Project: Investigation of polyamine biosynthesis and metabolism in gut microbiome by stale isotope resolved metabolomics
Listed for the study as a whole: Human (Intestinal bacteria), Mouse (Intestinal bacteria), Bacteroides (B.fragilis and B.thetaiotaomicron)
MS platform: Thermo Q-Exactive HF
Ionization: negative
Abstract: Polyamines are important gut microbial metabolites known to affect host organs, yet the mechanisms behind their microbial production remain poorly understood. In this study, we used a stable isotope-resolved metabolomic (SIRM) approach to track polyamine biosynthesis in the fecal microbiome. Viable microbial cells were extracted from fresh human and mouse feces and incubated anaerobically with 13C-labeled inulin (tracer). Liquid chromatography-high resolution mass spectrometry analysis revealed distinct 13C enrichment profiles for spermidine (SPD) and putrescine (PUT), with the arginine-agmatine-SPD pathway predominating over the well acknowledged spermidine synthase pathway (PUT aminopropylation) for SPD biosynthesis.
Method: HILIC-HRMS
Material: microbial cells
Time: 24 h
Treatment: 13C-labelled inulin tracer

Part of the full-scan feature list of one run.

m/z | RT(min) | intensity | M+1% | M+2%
61.9863 | 3.07 | 3.9e6 | - | -
65.0124 | 3.07 | 2.9e6 | 3 | -
130.0849 | 3.08 | 1.9e6 | - | -
115.0740 | 3.08 | 1.6e6 | - | -
165.0383 | 3.08 | 1.6e6 | - | -
128.0328 | 3.08 | 1.3e6 | - | -
87.0428 | 3.08 | 9.0e5 | - | -
73.0273 | 3.08 | 7.4e5 | - | -
143.1052 | 3.08 | 7.2e5 | 11 | -
94.9782 | 3.08 | 6.6e5 | - | -
65.0124 | 3.09 | 1.8e6 | - | -
337.3276 | 3.09 | 3.6e5 | - | -
62.9952 | 3.10 | 6.3e5 | - | -
62.9952 | 3.13 | 4.2e5 | - | -
87.0428 | 3.16 | 7.4e5 | - | -
166.9851 | 3.16 | 6.2e5 | - | -
101.0585 | 3.16 | 1.5e6 | - | -
62.9952 | 3.17 | 3.6e5 | - | -
87.0428 | 3.17 | 7.4e5 | - | -
61.9862 | 3.20 | 6.3e6 | - | -
68.9936 | 3.20 | 5.5e6 | - | -
101.0584 | 3.20 | 3.6e6 | - | -
65.0124 | 3.20 | 3.5e6 | 4 | -
130.0848 | 3.20 | 2.4e6 | - | -
115.0740 | 3.20 | 2.0e6 | - | -
87.0428 | 3.20 | 1.8e6 | - | -
89.0221 | 3.20 | 1.1e6 | - | -
121.0270 | 3.20 | 1.0e6 | - | -
112.9831 | 3.20 | 9.5e5 | - | -
93.0322 | 3.20 | 8.9e5 | - | -
104.0230 | 3.20 | 8.0e5 | 9 | -
59.0118 | 3.20 | 7.7e5 | - | -
132.0099 | 3.20 | 7.0e5 | - | -
176.0448 | 3.20 | 6.1e5 | - | -
122.9378 | 3.20 | 4.8e5 | - | -
92.9990 | 3.20 | 4.5e5 | - | -
150.0568 | 3.20 | 3.7e5 | - | -
132.0100 | 3.23 | 4.9e5 | - | -
65.0124 | 3.25 | 2.1e6 | - | -
68.9935 | 3.27 | 3.2e6 | - | -
101.0584 | 3.27 | 2.2e6 | - | -
62.9952 | 3.27 | 4.5e5 | - | -
61.9862 | 3.27 | 4.0e6 | - | -
65.0124 | 3.27 | 2.2e6 | - | -
101.0584 | 3.29 | 1.6e6 | - | -
121.0270 | 3.29 | 8.1e5 | - | -
128.0328 | 3.30 | 1.7e6 | - | -
132.0099 | 3.30 | 6.8e5 | - | -
168.0252 | 3.30 | 3.6e5 | - | -
68.9936 | 3.31 | 3.2e6 | - | -
130.0848 | 3.31 | 2.3e6 | - | -
65.0124 | 3.31 | 2.1e6 | - | -
104.9450 | 3.32 | 3.7e5 | - | -
75.0065 | 3.33 | 7.8e6 | - | -
61.9862 | 3.33 | 3.6e6 | - | -
73.0273 | 3.33 | 7.2e5 | - | -
132.0099 | 3.33 | 6.4e5 | - | -
62.9952 | 3.33 | 3.8e5 | - | -
167.9944 | 3.36 | 5.1e6 | - | -
104.9450 | 3.36 | 6.8e5 | - | -
61.9862 | 3.37 | 6.1e6 | - | -
65.0124 | 3.37 | 2.6e6 | - | -
121.0270 | 3.37 | 6.7e5 | - | -
68.9935 | 3.37 | 7.5e6 | - | -
91.0197 | 3.37 | 3.6e6 | 2 | 3
101.0584 | 3.37 | 2.7e6 | - | -
146.0433 | 3.37 | 2.2e6 | - | -
87.0428 | 3.37 | 1.4e6 | 6 | -
166.9835 | 3.37 | 1.4e6 | - | -
165.0383 | 3.37 | 1.2e6 | - | -
89.0221 | 3.37 | 1.1e6 | 3 | -
61.9944 | 3.37 | 1.0e6 | - | -
73.0273 | 3.37 | 1.0e6 | 8 | 28
94.9782 | 3.37 | 8.8e5 | - | -
93.0322 | 3.37 | 6.4e5 | - | -
59.0118 | 3.38 | 6.2e5 | - | -
61.9862 | 3.39 | 4.8e6 | - | -
146.9635 | 3.40 | 3.6e5 | - | -
98.9466 | 3.41 | 2.7e6 | - | -
104.9450 | 3.42 | 1.1e6 | - | -
166.9327 | 3.43 | 1.9e6 | - | -
212.9965 | 3.43 | 4.9e6 | 4 | -
335.9950 | 3.43 | 3.6e6 | 10 | -
335.0125 | 3.43 | 4.7e5 | - | -
61.9862 | 3.44 | 8.1e6 | - | -
100.9437 | 3.44 | 1.9e6 | - | -
166.9984 | 3.44 | 3.0e6 | - | -
166.9968 | 3.44 | 2.9e6 | - | -
335.0077 | 3.44 | 6.9e5 | - | -
120.9399 | 3.45 | 3.9e5 | - | -
100.9437 | 3.45 | 2.6e6 | - | -
167.0024 | 3.45 | 6.7e5 | - | -
100.9437 | 3.49 | 5.3e6 | - | -
65.0124 | 3.49 | 2.9e6 | - | -
146.9848 | 3.50 | 1.3e6 | - | -
194.0019 | 3.52 | 4.9e6 | - | -
100.9437 | 3.52 | 4.8e6 | - | -
100.9832 | 3.52 | 1.9e6 | - | -
146.0433 | 3.52 | 1.6e6 | - | -
116.9261 | 3.52 | 1.3e6 | - | -
